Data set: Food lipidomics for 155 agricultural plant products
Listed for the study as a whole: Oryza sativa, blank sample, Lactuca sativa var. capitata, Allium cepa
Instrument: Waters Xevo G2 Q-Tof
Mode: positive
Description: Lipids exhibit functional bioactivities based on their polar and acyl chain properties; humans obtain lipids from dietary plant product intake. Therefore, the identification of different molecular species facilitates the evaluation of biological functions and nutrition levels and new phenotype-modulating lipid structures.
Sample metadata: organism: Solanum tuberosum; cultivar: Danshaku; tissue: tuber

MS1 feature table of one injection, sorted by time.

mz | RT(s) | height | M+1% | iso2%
139.128 | 756 | 2.2e2 | - | -
225.150 | 757 | 3.4e2 | - | -
142.123 | 757 | 3.0e2 | - | -
195.120 | 758 | 4.3e2 | - | -
125.111 | 758 | 3.7e2 | - | -
413.261 | 758 | 2.9e2 | - | -
139.057 | 758 | 2.3e2 | - | -
128.105 | 759 | 4.4e2 | - | -
301.224 | 760 | 3.6e2 | - | -
714.499 | 760 | 3.9e2 | - | -
114.094 | 760 | 2.7e2 | - | -
142.125 | 760 | 2.5e2 | - | -
691.517 | 760 | 2.2e2 | - | -
183.148 | 761 | 5.5e2 | - | -
171.131 | 761 | 5.3e2 | - | -
199.168 | 761 | 2.7e2 | - | -
213.154 | 761 | 3.4e2 | - | -
171.151 | 761 | 2.9e2 | - | -
169.133 | 762 | 8.4e2 | - | -
137.110 | 762 | 2.5e2 | - | -
279.163 | 762 | 3.1e2 | - | -
111.095 | 762 | 2.4e2 | - | -
427.379 | 762 | 2.4e2 | - | -
207.158 | 762 | 3.9e2 | - | -
167.039 | 762 | 3.0e2 | - | -
251.191 | 762 | 2.7e2 | - | -
125.106 | 763 | 5.3e2 | - | -
156.142 | 763 | 2.5e2 | - | -
156.115 | 763 | 2.5e2 | - | -
149.022 | 764 | 3.4e2 | - | -
158.157 | 764 | 2.2e2 | - | -
128.112 | 764 | 2.2e2 | - | -
183.146 | 764 | 5.2e2 | - | -
151.122 | 764 | 3.7e2 | - | -
714.483 | 764 | 2.8e2 | - | -
190.945 | 765 | 3.2e2 | - | -
712.492 | 765 | 2.2e2 | - | -
190.963 | 765 | 6.1e2 | - | -
301.214 | 765 | 4.0e2 | - | -
690.501 | 766 | 3.0e2 | - | -
697.479 | 766 | 2.4e2 | - | -
151.125 | 766 | 2.5e2 | - | -
301.217 | 766 | 2.4e2 | - | -
149.027 | 767 | 4.6e2 | - | -
128.109 | 767 | 4.0e2 | - | -
139.123 | 767 | 3.0e2 | - | -
142.126 | 767 | 3.1e2 | - | -
156.140 | 767 | 2.5e2 | - | -
714.494 | 768 | 3.4e2 | - | -
171.151 | 768 | 5.6e2 | - | -
712.506 | 768 | 2.4e2 | - | -
156.142 | 769 | 2.2e2 | - | -
155.118 | 769 | 2.3e2 | - | -
690.485 | 770 | 2.3e2 | - | -
128.106 | 770 | 3.4e2 | - | -
183.152 | 770 | 2.8e2 | - | -
759.590 | 770 | 2.9e2 | - | -
129.066 | 771 | 2.5e2 | - | -
149.025 | 772 | 2.3e2 | - | -
111.090 | 772 | 4.0e2 | - | -
391.280 | 772 | 3.6e2 | - | -
215.026 | 772 | 2.4e2 | - | -
169.130 | 772 | 2.6e2 | - | -
170.134 | 773 | 5.8e2 | - | -
186.046 | 773 | 2.6e2 | - | -
177.057 | 773 | 2.3e2 | - | -
129.099 | 774 | 4.2e2 | - | -
158.157 | 774 | 2.4e2 | - | -
171.152 | 774 | 5.4e2 | - | -
128.105 | 774 | 2.8e2 | - | -
391.289 | 775 | 3.7e2 | - | -
391.281 | 776 | 3.8e2 | - | -
690.489 | 777 | 7.5e2 | - | -
169.134 | 777 | 5.5e2 | - | -
186.047 | 777 | 3.6e2 | - | -
190.958 | 777 | 7.8e2 | - | -
207.166 | 777 | 3.7e2 | - | -
171.150 | 779 | 4.7e2 | - | -
200.060 | 779 | 2.9e2 | - | -
186.043 | 779 | 3.0e2 | - | -
170.129 | 779 | 5.9e2 | - | -
167.011 | 779 | 4.1e2 | - | -
125.985 | 780 | 3.2e2 | - | -
190.963 | 781 | 4.6e2 | - | -
714.515 | 781 | 4.1e2 | - | -
144.983 | 782 | 3.5e2 | - | -
167.012 | 782 | 4.4e2 | - | -
170.123 | 782 | 3.4e2 | - | -
188.958 | 783 | 7.7e2 | - | -
128.106 | 784 | 2.4e2 | - | -
167.016 | 784 | 6.0e2 | - | -
200.055 | 785 | 3.9e2 | - | -
144.982 | 785 | 3.7e2 | - | -
197.006 | 785 | 2.4e2 | - | -
129.101 | 785 | 3.0e2 | - | -
188.960 | 786 | 7.1e2 | - | -
219.091 | 786 | 3.4e2 | - | -
155.971 | 786 | 3.8e2 | - | -
188.956 | 786 | 6.3e2 | - | -
170.132 | 787 | 3.8e2 | - | -
